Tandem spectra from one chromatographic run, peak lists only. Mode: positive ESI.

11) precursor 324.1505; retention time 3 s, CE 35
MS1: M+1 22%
97.971 : 0.036
131.170 : 0.036
195.876 : 0.039
201.046 : 0.043
219.056 : 0.165
228.753 : 0.039
232.283 : 0.034
243.020 : 0.034
279.092 : 1.000
312.921 : 0.034

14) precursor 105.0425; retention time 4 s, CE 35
58.066 : 0.100
59.069 : 0.083
60.081 : 0.701
61.085 : 1.000
64.016 : 0.131

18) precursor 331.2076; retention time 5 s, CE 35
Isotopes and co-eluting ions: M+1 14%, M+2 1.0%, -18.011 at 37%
54.969 : 0.010
62.058 : 0.010
88.115 : 0.010
91.055 : 0.010
132.088 : 0.010
196.088 : 0.014
196.122 : 0.012
248.267 : 0.013
287.962 : 0.010
331.208 : 1.000

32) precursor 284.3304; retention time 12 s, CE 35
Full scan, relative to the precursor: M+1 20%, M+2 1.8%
57.071 : 0.020
60.081 : 0.097
71.086 : 0.017
80.977 : 0.009
81.000 : 0.007
85.101 : 0.009
91.863 : 0.025
148.071 : 0.008
279.917 : 0.008
284.331 : 1.000

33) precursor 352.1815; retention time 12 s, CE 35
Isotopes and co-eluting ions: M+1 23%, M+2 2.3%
74.097 : 1.000
219.057 : 0.051
279.093 : 0.935

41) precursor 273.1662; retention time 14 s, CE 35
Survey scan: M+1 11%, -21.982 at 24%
272.294 : 0.007
273.135 : 0.007
273.167 : 1.000

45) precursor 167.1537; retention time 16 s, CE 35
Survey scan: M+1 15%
53.938 : 0.009
62.005 : 0.009
68.032 : 0.013
91.863 : 0.024
119.066 : 0.009
139.123 : 0.031
158.835 : 0.010
167.154 : 1.000

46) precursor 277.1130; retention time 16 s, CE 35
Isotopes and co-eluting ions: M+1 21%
62.907 : 0.015
94.043 : 0.018
131.089 : 0.019
184.206 : 0.017
217.041 : 0.028
248.902 : 0.022
277.113 : 1.000

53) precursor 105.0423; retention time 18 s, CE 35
54.962 : 0.323
60.081 : 0.458
61.085 : 0.764
67.050 : 0.280
91.861 : 0.367
91.863 : 1.000
93.997 : 0.381

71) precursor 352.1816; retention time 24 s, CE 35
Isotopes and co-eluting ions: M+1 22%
74.097 : 1.000
201.046 : 0.021
219.057 : 0.112
279.093 : 0.772

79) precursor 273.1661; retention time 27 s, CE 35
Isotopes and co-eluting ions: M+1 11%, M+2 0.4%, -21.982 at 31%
58.066 : 0.009
91.862 : 0.018
91.865 : 0.009
109.909 : 0.009
273.167 : 1.000

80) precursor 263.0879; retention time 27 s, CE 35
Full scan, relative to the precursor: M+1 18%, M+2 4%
91.862 : 0.036
93.965 : 0.020
94.125 : 0.016
109.011 : 0.017
129.085 : 0.016
154.077 : 0.201
157.859 : 0.017
185.041 : 0.059
186.049 : 0.295
263.088 : 1.000

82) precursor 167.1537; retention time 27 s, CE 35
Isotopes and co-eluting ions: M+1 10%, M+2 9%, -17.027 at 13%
61.907 : 0.121
75.929 : 0.165
91.863 : 0.182
107.051 : 0.136
109.876 : 0.160
114.966 : 0.128
140.076 : 0.148
167.154 : 1.000

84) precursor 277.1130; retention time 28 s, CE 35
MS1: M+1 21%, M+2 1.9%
91.862 : 0.007
277.114 : 1.000

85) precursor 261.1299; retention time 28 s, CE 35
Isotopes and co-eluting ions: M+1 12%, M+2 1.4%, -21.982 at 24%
62.046 : 0.059
62.060 : 0.058
81.033 : 0.056
91.861 : 0.096
91.864 : 0.131
93.955 : 0.063
110.138 : 0.064
177.820 : 0.063
249.026 : 0.066
261.130 : 1.000

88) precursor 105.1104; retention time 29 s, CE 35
51.894 : 0.008
56.939 : 0.009
60.081 : 0.052
61.085 : 0.045
63.989 : 0.010
64.016 : 0.012
96.088 : 0.009
105.111 : 1.000

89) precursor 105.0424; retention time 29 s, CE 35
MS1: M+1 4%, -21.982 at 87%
60.081 : 0.849
61.085 : 1.000
64.016 : 0.259

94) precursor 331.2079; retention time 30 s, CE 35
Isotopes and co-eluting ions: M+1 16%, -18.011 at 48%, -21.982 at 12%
81.067 : 0.030
91.862 : 0.061
91.864 : 0.044
93.946 : 0.036
107.086 : 0.029
159.042 : 0.030
197.796 : 0.031
212.062 : 0.031
229.076 : 0.032
331.208 : 1.000

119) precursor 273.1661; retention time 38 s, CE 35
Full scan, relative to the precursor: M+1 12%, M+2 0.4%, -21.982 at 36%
62.011 : 0.011
101.995 : 0.011
110.137 : 0.009
120.836 : 0.010
131.142 : 0.008
159.122 : 0.009
183.187 : 0.010
224.036 : 0.009
243.877 : 0.010
273.167 : 1.000

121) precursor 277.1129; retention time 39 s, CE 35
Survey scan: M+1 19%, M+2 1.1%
62.055 : 0.037
70.901 : 0.029
91.862 : 0.070
93.953 : 0.053
116.069 : 0.039
144.035 : 0.038
193.777 : 0.042
241.867 : 0.037
252.180 : 0.037
277.113 : 1.000

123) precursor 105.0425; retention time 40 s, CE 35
60.081 : 0.550
61.085 : 1.000
61.925 : 0.348
91.863 : 0.757

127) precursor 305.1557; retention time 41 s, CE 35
58.066 : 0.154
91.055 : 0.723
91.862 : 0.058
92.058 : 0.049
94.061 : 0.021
138.994 : 0.020
158.832 : 0.024
212.237 : 0.250
213.240 : 0.089
305.156 : 1.000

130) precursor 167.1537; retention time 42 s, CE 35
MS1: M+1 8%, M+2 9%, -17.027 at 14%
62.043 : 0.010
67.050 : 0.010
94.054 : 0.010
126.110 : 0.017
131.069 : 0.013
131.074 : 0.013
139.123 : 0.029
157.808 : 0.010
160.916 : 0.010
167.154 : 1.000

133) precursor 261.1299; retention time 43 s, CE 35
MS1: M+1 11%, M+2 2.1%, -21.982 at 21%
81.015 : 0.199
93.949 : 0.166
98.035 : 0.151
159.967 : 0.171
181.157 : 0.154
189.150 : 0.157
196.208 : 0.166
225.901 : 0.174
248.202 : 0.194
261.130 : 1.000

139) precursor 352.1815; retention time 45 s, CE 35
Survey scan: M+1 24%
74.072 : 0.015
74.097 : 1.000
219.057 : 0.022
279.093 : 0.996

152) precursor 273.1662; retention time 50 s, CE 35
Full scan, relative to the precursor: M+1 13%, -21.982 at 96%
55.001 : 0.070
60.908 : 0.091
62.025 : 0.070
196.064 : 0.100
242.259 : 0.094
248.157 : 0.109
273.166 : 1.000

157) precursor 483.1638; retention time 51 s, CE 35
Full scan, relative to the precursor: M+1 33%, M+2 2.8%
57.071 : 0.018
85.102 : 0.011
89.060 : 0.026
133.086 : 0.018
163.032 : 0.034
164.040 : 0.564
205.079 : 1.000
219.057 : 0.027
279.093 : 0.193

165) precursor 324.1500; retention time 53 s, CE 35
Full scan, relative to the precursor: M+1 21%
79.011 : 0.197
91.864 : 0.329
104.030 : 0.181
130.976 : 0.203
219.057 : 0.412
279.093 : 1.000

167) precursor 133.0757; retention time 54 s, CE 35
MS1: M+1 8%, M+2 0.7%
54.924 : 0.006
54.930 : 0.005
73.090 : 0.005
91.864 : 0.016
115.980 : 0.006
133.076 : 1.000

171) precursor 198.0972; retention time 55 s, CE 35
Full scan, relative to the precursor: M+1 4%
55.014 : 0.042
62.036 : 0.052
62.039 : 0.046
67.073 : 0.044
80.997 : 0.047
91.863 : 0.130
105.053 : 0.046
140.073 : 0.418
159.092 : 0.052
198.097 : 1.000

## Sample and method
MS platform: Thermo Q Exactive Orbitrap
This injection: run type: pooled QC; chromatography: HILIC; Thermo Accucore Amide HILIC (150 x 2.1mm, 2.6um); material: Eye tissue
Dataset: Metabolomic analysis of Axon Regeneration in Xenopus laevis Retina
Accession: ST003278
